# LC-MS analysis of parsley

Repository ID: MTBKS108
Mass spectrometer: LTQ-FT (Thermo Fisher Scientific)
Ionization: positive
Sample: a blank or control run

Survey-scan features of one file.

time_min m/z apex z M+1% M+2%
3.23 502.2252 1.1e3 - - -
3.23 736.5843 1.0e3 - - -
3.23 409.2221 9.9e2 - - -
3.28 649.9378 1.6e3 - - -
3.33 649.9300 1.6e3 - - -
3.38 409.2202 1.0e3 - - -
3.43 581.5347 1.5e3 - - -
3.43 526.1519 1.2e3 - - -
3.47 690.5626 1.6e3 - - -
3.47 480.3939 1.2e3 - - -
3.53 690.5454 1.5e3 - - -
3.53 502.2199 1.1e3 - - -
3.57 552.4499 1.5e3 - - -
3.61 613.8316 1.9e3 - - -
3.61 581.5259 1.6e3 - - -
3.61 526.1433 1.4e3 - - -
3.65 441.9645 9.7e2 - - -
3.71 613.8423 1.3e3 - - -
3.92 526.1256 1.5e3 - - -
4.02 613.8122 1.9e3 - - -
4.02 581.5075 1.8e3 - - -
4.02 649.9170 1.5e3 - - -
4.02 1381.0256 1.1e3 - - -
4.02 480.3812 1.1e3 - - -
4.02 502.2126 9.9e2 - - -
4.12 736.5722 1.0e3 - - -
4.17 613.7929 1.6e3 - - -
4.17 581.4879 1.4e3 - - -
4.17 690.5120 1.3e3 - - -
4.17 649.8938 1.2e3 - - -
4.17 552.4151 1.2e3 - - -
4.23 581.4991 1.5e3 - - -
4.34 649.9048 1.0e3 - - -
4.38 690.5300 1.4e3 - - -
4.38 613.8040 1.4e3 - - -
4.38 480.3747 1.2e3 - - -
4.49 552.4308 1.6e3 - - -
4.61 690.5542 1.6e3 - - -
4.61 526.1396 1.5e3 - - -
4.61 502.2250 1.1e3 - - -
4.66 1381.0468 1.1e3 - - -
4.77 613.8459 1.5e3 - - -
4.77 649.9534 1.1e3 - - -
4.81 552.4495 1.5e3 - - -
4.81 649.9382 1.1e3 - - -
4.85 552.4337 1.7e3 - - -
4.85 502.2178 1.1e3 - - -
4.89 581.5245 1.7e3 - - -
4.89 690.5681 1.1e3 - - -
4.99 613.8067 1.9e3 - - -
4.99 526.1223 1.5e3 - - -
5.09 581.4965 1.7e3 - - -
5.09 911.7401 1.1e3 1 62 -
5.15 535.4570 2.9e3 - - -
5.15 647.5454 2.6e3 - - -
5.15 562.5124 2.2e3 - - -
5.15 477.4153 2.1e3 - - -
5.15 415.3572 2.1e3 - - -
5.15 399.3623 1.8e3 - - -
5.15 725.5774 1.8e3 - - -
5.15 667.5357 1.7e3 1 39 -
5.15 591.5196 1.5e3 1 32 -
5.15 769.6035 1.5e3 - - -
5.15 473.4203 1.5e3 - - -
5.15 326.3054 1.5e3 - - -
5.15 503.3946 1.3e3 - - -
5.15 425.3416 1.3e3 - - -
5.15 532.5818 1.3e3 - - -
5.15 507.4258 1.2e3 - - -
5.15 433.3892 1.1e3 - - -
5.15 239.1491 1.1e3 - - -
5.15 801.5946 1.1e3 - - -
5.15 583.4056 1.1e3 - - -
5.15 794.6799 1.1e3 - - -
5.15 811.6512 1.0e3 - - -
5.20 677.5926 3.2e3 1 42 -
5.20 607.5146 2.8e3 1 38 -
5.20 431.3884 2.5e3 - - -
5.20 312.1132 2.5e3 - - -
5.20 445.3677 2.5e3 - - -
5.20 593.4990 2.3e3 1 42 -
5.20 579.4832 2.3e3 1 32 -
5.20 711.5620 2.0e3 - - -
5.20 623.5094 1.9e3 - - -
5.20 531.4622 1.9e3 - - -
5.20 283.2633 1.8e3 - - -
5.20 397.3830 1.8e3 - - -
5.20 681.5511 1.7e3 - - -
5.20 425.3111 1.7e3 - - -
5.20 677.5564 1.7e3 - - -
5.20 523.3059 1.6e3 - - -
5.20 395.3674 1.6e3 - - -
5.20 741.5724 1.6e3 1 44 -
5.20 737.6143 1.6e3 - - -
5.20 609.4939 1.5e3 - - -
5.20 367.2692 1.5e3 - - -
5.20 690.5343 1.5e3 - - -
5.20 503.3066 1.5e3 - - -
5.20 415.3936 1.5e3 - - -
5.20 547.4211 1.5e3 - - -
5.20 653.5198 1.4e3 - - -
5.20 537.4880 1.4e3 - - -
5.20 463.3998 1.4e3 - - -
5.20 967.8030 1.4e3 1 43 -
5.20 785.5991 1.3e3 - - -
5.20 635.5096 1.3e3 - - -
5.20 641.4471 1.3e3 - - -
5.20 679.5360 1.2e3 - - -
5.20 480.3853 1.2e3 - - -
5.20 417.3729 1.2e3 - - -
5.20 675.5768 1.1e3 - - -
5.20 314.3055 1.1e3 - - -
5.20 575.4157 1.0e3 - - -
5.20 699.4889 1.0e3 - - -
5.20 563.4520 1.0e3 - - -
5.20 253.0860 9.8e2 - - -
5.25 619.5144 2.3e3 - - -
5.25 371.2277 2.2e3 - - -
5.25 851.7182 2.1e3 1 49 -
5.25 541.3949 2.0e3 1 29 -
5.25 521.4416 1.5e3 1 33 -
5.25 665.5565 1.5e3 - - -
5.25 479.2796 1.5e3 - - -
5.25 771.5832 1.4e3 - - -
5.25 621.4937 1.4e3 - - -
5.25 795.6560 1.3e3 1 47 -
5.25 783.6197 1.3e3 - - -
5.25 519.4258 1.2e3 - - -
5.25 723.5979 1.1e3 - - -
5.25 399.2228 1.0e3 - - -
5.25 793.6401 1.0e3 1 44 -
5.25 309.2273 1.0e3 - - -
5.32 533.4413 3.1e3 - - -
5.32 591.4831 3.0e3 1 36 -
5.32 475.3995 2.3e3 1 27 -
5.32 417.3576 2.3e3 - - -
5.32 283.1753 1.8e3 - - -
5.32 483.3529 1.7e3 - - -
5.32 695.5670 1.5e3 - - -
5.32 447.3836 1.5e3 - - -
5.32 387.3470 1.5e3 - - -
5.32 551.4521 1.4e3 - - -
5.32 853.6981 1.3e3 1 70 -
5.32 595.4782 1.2e3 - - -
5.32 753.6091 1.2e3 - - -
5.32 567.3319 1.2e3 - - -
5.32 580.5149 1.2e3 - - -
5.32 736.6380 1.1e3 - - -
5.32 242.0350 9.9e2 - - -
5.32 607.4783 9.9e2 - - -
5.37 649.5249 2.7e3 1 35 -
5.37 705.5877 2.4e3 - - -
5.37 589.5038 2.1e3 1 34 -
5.37 354.3187 1.9e3 - - -
5.37 599.4368 1.9e3 1 29 -
5.37 613.8160 1.9e3 - - -
5.37 651.5406 1.8e3 - - -
5.37 657.4783 1.5e3 - - -
5.37 727.5564 1.4e3 1 43 -
5.37 445.3889 1.3e3 - - -
5.37 767.6249 1.2e3 - - -
5.37 639.5041 1.1e3 - - -
5.37 655.3841 1.0e3 - - -
5.42 503.4309 2.3e3 1 27 -
5.42 561.4727 2.0e3 - - -
5.42 314.3418 2.0e3 - - -
5.42 552.4353 1.7e3 - - -
5.42 649.9206 1.5e3 - - -
5.42 665.5202 1.2e3 - - -
5.42 431.3521 1.1e3 - - -
5.42 359.3156 1.1e3 - - -
5.42 356.3524 1.0e3 - - -
5.42 736.5720 1.0e3 - - -
5.42 638.5569 9.8e2 - - -
5.48 358.3680 3.3e3 - - -
5.48 342.3367 2.9e3 - - -
5.48 735.6343 2.2e3 - - -
5.48 637.5252 1.8e3 - - -
5.48 330.3367 1.4e3 - - -
5.48 565.4676 1.4e3 - - -
5.48 617.5351 1.1e3 - - -
5.53 331.3208 1.8e3 - - -
5.53 613.8392 1.7e3 - - -
5.53 581.5349 1.7e3 - - -
5.53 690.5699 1.5e3 - - -
5.53 304.8917 1.5e3 - - -
5.53 649.9490 1.4e3 - - -
5.53 577.4680 1.3e3 - - -
5.53 706.5918 1.2e3 - - -
5.53 736.6034 1.2e3 - - -
5.53 765.6090 1.1e3 - - -
5.59 198.1854 1.6e3 - - -
5.64 707.5669 1.7e3 1 46 -
5.64 409.2216 9.8e2 - - -
5.69 613.8269 2.0e3 - - -
5.69 581.5207 2.0e3 - - -
5.69 552.4451 1.7e3 - - -
5.69 690.5514 1.7e3 - - -
5.69 649.9321 1.6e3 - - -
5.69 412.3656 1.6e3 - - -
5.69 526.1388 1.6e3 - - -
5.69 480.3908 1.2e3 - - -
5.69 736.5878 1.1e3 - - -
5.69 502.2248 1.1e3 - - -
5.75 709.5828 1.7e3 - - -
5.75 1381.0532 1.1e3 - - -
5.80 693.5509 1.0e3 - - -
5.91 287.2218 1.6e3 - - -
5.96 277.9653 1.1e3 - - -
6.02 552.4531 1.7e3 - - -
6.02 526.1455 1.5e3 - - -
6.34 294.2639 1.3e3 - - -
6.45 613.8598 1.5e3 - - -
6.45 581.5508 1.3e3 - - -
6.45 552.4832 1.2e3 - - -
6.45 552.4748 1.2e3 - - -
6.50 1381.0879 1.1e3 - - -
6.61 649.9545 1.6e3 - - -
6.61 526.1587 1.5e3 - - -
6.61 480.4049 1.3e3 - - -
6.61 736.6097 1.1e3 - - -
6.66 613.8455 1.9e3 - - -
6.66 552.4654 1.8e3 - - -
6.66 581.5397 1.8e3 - - -
6.66 198.1854 1.8e3 - - -
6.66 690.5734 1.7e3 - - -
6.66 502.2404 1.1e3 - - -
6.72 232.9803 1.3e3 - - -
6.88 581.5276 1.8e3 - - -
6.88 502.2305 1.0e3 - - -
7.04 789.2208 1.0e3 - - -
7.20 182.9852 1.4e3 - - -
7.20 613.8534 1.2e3 - - -
7.31 613.8430 1.7e3 - - -
7.36 232.9803 1.4e3 - - -
7.36 695.5670 1.4e3 - - -
7.36 399.3620 9.8e2 - - -
7.58 613.8332 2.0e3 - - -
7.63 480.3953 1.3e3 - - -
7.69 437.3455 3.0e3 1 17 -
7.69 526.1620 1.6e3 - - -
7.74 613.8536 1.8e3 - - -
7.96 232.9802 1.8e3 - - -
7.96 198.1854 1.6e3 - - -
8.06 552.4853 1.4e3 - - -
8.06 399.3621 1.0e3 - - -
8.17 581.5243 1.8e3 - - -
8.28 283.2632 1.8e3 - - -
8.28 552.4775 1.7e3 - - -
8.28 526.1699 1.5e3 - - -
8.33 613.8626 1.9e3 - - -
8.39 227.9828 2.1e3 - - -
8.39 581.5348 1.5e3 - - -
8.39 736.6036 9.7e2 - - -
8.44 199.9879 2.2e3 - - -
8.49 182.9852 1.6e3 - - -
8.55 613.8312 2.0e3 - - -
8.55 526.1448 1.5e3 - - -
8.60 613.8509 2.0e3 - - -
8.66 581.5423 1.8e3 - - -
8.66 526.1591 1.7e3 - - -
8.66 552.4640 1.7e3 - - -
8.66 690.5753 1.6e3 - - -
8.66 649.9531 1.5e3 - - -
8.66 480.4070 1.3e3 - - -
8.66 502.2429 1.0e3 - - -
8.66 635.5095 9.9e2 - - -
8.71 232.9802 2.0e3 - - -
8.71 199.9879 2.0e3 - - -
8.82 581.5343 1.6e3 - - -
8.82 552.4566 1.5e3 - - -
8.82 274.0067 1.1e3 - - -
8.82 736.6088 1.1e3 - - -
8.87 409.2366 1.1e3 - - -
9.09 581.5487 1.9e3 - - -
9.09 552.4708 1.8e3 - - -
9.09 526.1647 1.6e3 - - -
9.09 649.9641 1.6e3 - - -
9.14 613.8574 2.1e3 - - -
9.14 736.6248 1.2e3 - - -
9.14 502.2512 1.1e3 - - -
9.19 690.5908 1.7e3 - - -
9.19 198.1853 1.7e3 - - -
9.19 182.9851 1.3e3 - - -
9.25 613.8469 1.9e3 - - -
9.25 649.9538 1.6e3 - - -
9.25 294.2638 9.8e2 - - -
9.30 1381.1256 1.1e3 - - -
9.30 409.2409 1.1e3 - - -
9.41 613.8687 1.2e3 - - -
9.52 690.5746 1.6e3 - - -
9.57 199.9880 1.7e3 - - -
9.57 198.1852 1.3e3 - - -
9.62 332.2796 1.1e3 - - -
9.68 232.9802 2.4e3 - - -
9.89 198.1853 1.4e3 - - -
10.00 613.8661 2.0e3 - - -
10.00 690.5951 1.7e3 - - -
10.00 649.9750 1.6e3 - - -
10.00 526.1729 1.5e3 - - -
10.00 736.6352 1.4e3 - - -
10.00 1381.1377 1.0e3 - - -
10.05 581.5640 1.6e3 - - -
10.05 526.1787 1.4e3 - - -
10.11 581.5551 1.7e3 - - -
10.11 227.9829 1.5e3 - - -
10.11 397.3466 1.4e3 - - -
10.22 198.1853 1.5e3 - - -
10.22 552.4577 1.2e3 - - -
10.27 182.9853 1.5e3 - - -
10.32 613.8488 1.9e3 - - -
10.32 581.5420 1.7e3 - - -
10.38 690.5783 1.5e3 - - -
10.38 526.1601 1.4e3 - - -
10.43 552.4783 1.9e3 - - -
10.54 480.4238 1.3e3 - - -
10.54 502.2606 1.1e3 - - -
10.54 441.9907 1.1e3 - - -
10.59 271.1880 3.2e3 - - -
10.59 649.9877 1.5e3 - - -
10.59 301.1410 1.3e3 - - -
10.59 309.2038 1.1e3 - - -
10.65 283.2632 1.7e3 1 24 -
10.65 429.2403 1.6e3 - - -
10.65 736.6375 1.6e3 - - -
10.75 249.2061 2.5e3 - - -
10.75 227.9828 1.2e3 - - -
10.81 581.5340 1.6e3 - - -
10.81 690.5694 1.5e3 - - -
10.86 232.9802 2.2e3 - - -
10.86 552.4642 1.4e3 - - -
10.86 480.4057 1.1e3 - - -
10.86 502.2418 1.1e3 - - -
10.86 567.3317 9.8e2 - - -
10.97 1381.1424 1.1e3 - - -
10.97 502.2532 1.1e3 - - -
11.02 526.1686 1.7e3 - - -
11.02 198.1853 1.5e3 - - -
11.02 519.9615 1.1e3 2 36 -
11.08 409.2467 1.1e3 - - -
11.13 480.4256 9.7e2 - - -
11.18 480.4148 1.4e3 - - -
11.18 381.0191 1.0e3 - - -
11.18 736.6262 1.0e3 - - -
11.18 441.9845 1.0e3 - - -
11.29 232.9802 2.6e3 - - -
11.35 249.2061 2.7e3 - - -
11.35 562.5115 1.1e3 - - -
11.40 613.8668 2.1e3 - - -
11.40 581.5617 1.9e3 - - -
11.40 552.4807 1.8e3 - - -
11.40 690.5952 1.8e3 - - -
11.40 441.9912 1.1e3 - - -
11.45 526.1773 1.7e3 - - -
11.45 480.4219 1.5e3 - - -
11.45 502.2628 1.2e3 - - -
11.45 409.2516 1.1e3 - - -
11.45 381.0266 9.8e2 - - -
11.51 613.8768 1.8e3 - - -
11.51 690.6089 1.5e3 - - -
11.51 552.4910 1.4e3 - - -
11.56 198.1853 1.5e3 - - -
11.62 480.4078 1.0e3 - - -
11.67 227.9828 1.2e3 - - -
11.78 232.9802 2.6e3 - - -
11.78 441.9763 1.0e3 - - -
11.88 613.8520 2.0e3 - - -
11.88 581.5413 1.7e3 - - -
11.88 690.5815 1.7e3 - - -
11.88 526.1593 1.5e3 - - -
11.88 649.9602 1.5e3 - - -
11.88 480.4091 1.2e3 - - -
11.88 502.2466 1.1e3 - - -
11.88 409.2380 1.0e3 - - -
11.94 552.4691 1.7e3 - - -
11.94 736.6191 1.0e3 - - -
11.99 227.9829 1.1e3 - - -
12.05 198.1853 1.3e3 - - -
12.10 552.4838 1.1e3 - - -
12.15 613.8414 1.8e3 - - -
12.15 552.4627 1.8e3 - - -
12.15 649.9502 1.4e3 - - -
12.15 480.4031 1.2e3 - - -
12.26 613.8735 1.4e3 - - -
12.26 526.1764 1.1e3 - - -
12.31 354.3187 1.2e3 - - -
12.38 526.1621 1.5e3 - - -
12.38 552.4548 1.1e3 - - -
12.43 690.5709 1.6e3 - - -
12.43 198.1853 1.5e3 - - -
12.49 1381.1119 1.1e3 - - -
12.54 249.2061 2.5e3 - - -
12.54 613.8571 1.9e3 - - -
12.54 581.5502 1.6e3 - - -
12.54 649.9655 1.5e3 - - -
12.54 480.4145 1.1e3 - - -
12.60 232.9803 2.8e3 - - -
12.65 227.9829 1.1e3 - - -
12.92 552.4751 1.6e3 - - -
12.97 526.1840 1.7e3 - - -
